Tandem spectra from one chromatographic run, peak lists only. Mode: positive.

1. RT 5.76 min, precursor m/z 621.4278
116.969	3
195.036	45
223.053	1
453.117	1
469.355	2
509.179	4
526.210	1
565.242	2
565.263	1
621.429	100

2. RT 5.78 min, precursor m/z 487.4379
59.063	19
60.069	3
163.111	2
165.092	18
191.112	4
201.125	3
232.986	4
427.026	9
429.372	100
487.437	52

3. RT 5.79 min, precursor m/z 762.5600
184.073	16
185.075	2
573.497	1
577.515	15
621.483	12
703.576	1
704.533	2
704.572	14
704.618	2
762.555	100

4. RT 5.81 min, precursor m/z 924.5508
184.073	10
730.533	100
861.465	1
924.555	18

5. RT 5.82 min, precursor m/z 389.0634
116.968	28
134.977	4
152.989	2
195.036	100
329.009	1
371.053	21
389.063	6

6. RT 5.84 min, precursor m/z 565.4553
59.064	5
116.968	5
195.036	32
310.997	5
329.007	14
353.033	4
371.055	100
429.372	8
489.387	13
565.451	11

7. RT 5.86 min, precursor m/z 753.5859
184.073	63
570.446	11
619.484	7
694.445	17
703.556	9
703.600	9
704.576	17
725.553	18
726.550	17
753.581	100

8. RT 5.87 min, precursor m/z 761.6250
184.073	30
685.556	1
703.570	100
761.622	15

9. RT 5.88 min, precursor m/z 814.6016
184.073	13
756.549	100
814.600	17

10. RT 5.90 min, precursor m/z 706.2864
124.997	3
184.072	100
185.075	42
186.077	33
187.078	4
688.563	4
703.576	2
704.332	2

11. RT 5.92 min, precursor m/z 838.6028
184.072	12
780.550	100
838.603	14

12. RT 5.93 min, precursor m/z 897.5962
184.072	20
685.560	1
703.572	100
897.602	17

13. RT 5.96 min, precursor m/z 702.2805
86.097	2
125.001	2
184.073	100
185.076	8
341.015	2
355.076	4
371.097	8
429.077	5
667.188	2
685.559	2

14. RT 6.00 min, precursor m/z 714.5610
184.073	39
520.509	3
542.488	24
573.488	26
666.479	39
667.481	3
685.557	2
703.571	100
704.578	7
707.551	3

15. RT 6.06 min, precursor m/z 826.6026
184.073	15
627.531	2
768.547	100

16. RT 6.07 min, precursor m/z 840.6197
184.073	12
782.563	100
840.615	17

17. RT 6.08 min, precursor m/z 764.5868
184.074	19
337.273	2
623.500	25
706.534	100

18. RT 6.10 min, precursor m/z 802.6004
184.074	15
619.468	4
743.460	4
744.550	100
802.598	21

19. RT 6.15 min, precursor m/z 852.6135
184.074	12
794.564	100
852.609	37

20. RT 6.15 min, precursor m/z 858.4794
119.086	10
184.074	38
185.078	8
413.214	9
427.253	49
573.307	62
707.381	74
713.497	13
841.450	35
858.481	100

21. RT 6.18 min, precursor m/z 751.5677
184.072	1
478.336	1
546.518	1
568.504	19
692.492	26
751.564	100

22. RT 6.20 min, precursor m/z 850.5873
184.073	14
281.050	8
341.018	8
355.070	35
371.100	20
429.087	14
445.119	14
806.557	8
815.218	11
850.588	100

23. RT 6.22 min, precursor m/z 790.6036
184.073	18
369.350	3
732.549	100
756.547	1
757.551	1

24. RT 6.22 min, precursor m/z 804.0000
125.001	2
184.073	51
185.076	6
621.478	3
745.464	2
745.549	12
781.529	2
782.564	63
783.569	100
784.571	30

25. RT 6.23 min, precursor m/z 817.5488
184.073	31
645.477	14
758.567	6
759.566	57
769.471	11
806.563	100
807.563	15
808.577	14
809.580	9
810.582	5

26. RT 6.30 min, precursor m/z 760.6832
86.098	3
125.001	7
184.073	100
185.076	58
186.078	33
497.341	2
498.345	2
577.508	1
758.126	13

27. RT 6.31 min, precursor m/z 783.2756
86.098	3
125.000	7
184.073	100
185.076	32
496.337	2
497.340	2
781.051	9

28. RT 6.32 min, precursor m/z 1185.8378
184.073	35
758.557	26
780.536	14
782.564	100
783.572	70
784.575	10
806.570	48
807.565	25
808.587	13
1185.821	30

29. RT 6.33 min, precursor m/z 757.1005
125.005	1
184.074	100
185.076	6
576.504	3
628.932	1
628.947	3
727.509	5
754.532	5
755.470	2

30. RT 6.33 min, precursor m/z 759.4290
86.099	4
125.001	10
184.073	100
184.850	3
184.963	6
185.076	36
496.337	4
497.340	5
576.503	3
757.132	20

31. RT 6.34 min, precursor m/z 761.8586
125.000	3
184.074	100
185.077	49
186.078	37
187.081	5
759.130	6

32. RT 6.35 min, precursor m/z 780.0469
184.073	55
185.076	7
186.079	1
575.501	2
597.482	8
721.473	10
758.565	73
759.568	100
760.570	53
761.571	2

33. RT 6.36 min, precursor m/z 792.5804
184.073	63
185.076	4
607.551	13
758.563	92
759.567	76
760.572	6
782.566	5
783.566	11
784.570	11
792.582	100

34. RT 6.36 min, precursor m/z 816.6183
184.073	14
758.564	100
816.616	14

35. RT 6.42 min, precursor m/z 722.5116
184.073	9
185.077	2
186.078	1
359.256	20
361.270	1
364.261	11
482.261	2
581.490	7
704.500	1
722.521	100

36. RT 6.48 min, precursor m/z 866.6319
184.074	11
808.581	100
866.635	14

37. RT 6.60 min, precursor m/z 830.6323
184.074	14
625.513	1
647.497	17
771.488	17
772.581	100
808.582	1
809.586	1

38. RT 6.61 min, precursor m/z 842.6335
184.074	12
784.579	100
842.632	14

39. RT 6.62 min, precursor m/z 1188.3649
184.073	10
772.582	13
773.586	12
784.580	100
785.584	36
786.585	10
806.560	13
807.560	11
808.579	38
1188.347	15

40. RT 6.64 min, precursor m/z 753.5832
184.074	1
548.542	1
570.521	18
580.535	1
694.512	33
731.600	2
753.583	100

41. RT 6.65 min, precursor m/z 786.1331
86.098	2
125.000	4
184.074	100
185.077	22
186.078	4
758.564	2
783.062	2

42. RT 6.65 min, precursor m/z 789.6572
184.073	32
185.077	1
186.078	1
604.540	2
606.491	3
713.588	1
730.482	11
731.602	100
772.579	5
784.581	5

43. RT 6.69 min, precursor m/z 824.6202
184.074	21
185.077	2
766.570	100

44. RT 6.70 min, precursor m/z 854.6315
184.073	11
796.581	100
854.631	19

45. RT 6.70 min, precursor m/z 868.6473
184.074	10
810.597	100
868.646	18

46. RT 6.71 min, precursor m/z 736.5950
125.001	3
184.075	100
185.078	35
186.079	15
734.202	3

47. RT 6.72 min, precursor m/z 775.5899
184.075	17
385.276	9
386.278	10
390.277	4
634.525	5
760.581	12
761.582	9
772.578	11
773.582	10
775.583	100

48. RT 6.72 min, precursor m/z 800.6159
184.075	30
185.077	4
186.078	1
502.325	1
742.570	97
760.577	1
761.579	2
772.577	5
773.579	5
800.605	100

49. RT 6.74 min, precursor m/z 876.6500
184.074	14
577.515	7
603.520	4
603.558	2
760.569	4
761.572	4
761.603	4
779.566	4
780.067	3
818.601	100

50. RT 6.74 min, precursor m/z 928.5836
184.075	12
734.567	100
760.580	5
928.588	27

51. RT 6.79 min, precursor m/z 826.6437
184.073	15
766.588	1
768.583	100

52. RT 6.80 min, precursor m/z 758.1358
86.098	1
125.000	2
184.074	100
185.076	5
739.608	1
740.612	1
756.143	2

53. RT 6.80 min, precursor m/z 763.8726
125.001	3
184.074	100
185.076	47
186.078	35
187.081	5
761.136	4

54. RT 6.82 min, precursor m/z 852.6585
184.073	14
794.602	100
836.615	2
852.652	14

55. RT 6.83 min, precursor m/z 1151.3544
184.073	9
599.506	2
723.490	5
748.589	3
760.581	95
761.582	14
762.599	3
782.563	100
783.565	7
1151.357	31

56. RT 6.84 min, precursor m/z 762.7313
86.099	3
125.001	6
184.074	100
185.077	57
186.079	31
385.272	3
497.344	2
498.345	2
579.525	1
760.135	13

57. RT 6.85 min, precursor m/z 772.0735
184.074	100
185.077	6
599.497	7
600.499	4
723.489	9
724.492	7
760.579	60
761.582	51
762.585	3
772.069	8

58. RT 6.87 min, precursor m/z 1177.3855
184.074	9
760.578	100
761.583	20
762.594	4
782.565	8
783.567	6
784.579	5
799.597	5
810.590	6
834.594	38

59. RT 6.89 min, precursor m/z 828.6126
184.073	16
770.595	11
810.595	1
811.597	1
812.602	1
828.606	100

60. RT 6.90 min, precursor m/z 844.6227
184.073	13
786.596	100

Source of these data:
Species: Homo sapiens
Study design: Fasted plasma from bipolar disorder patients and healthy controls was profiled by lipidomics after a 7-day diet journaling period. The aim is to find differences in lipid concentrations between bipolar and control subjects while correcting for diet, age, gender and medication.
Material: fasted plasma
Clinical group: bipolar disorder
Method: positive mode QTOF
Study: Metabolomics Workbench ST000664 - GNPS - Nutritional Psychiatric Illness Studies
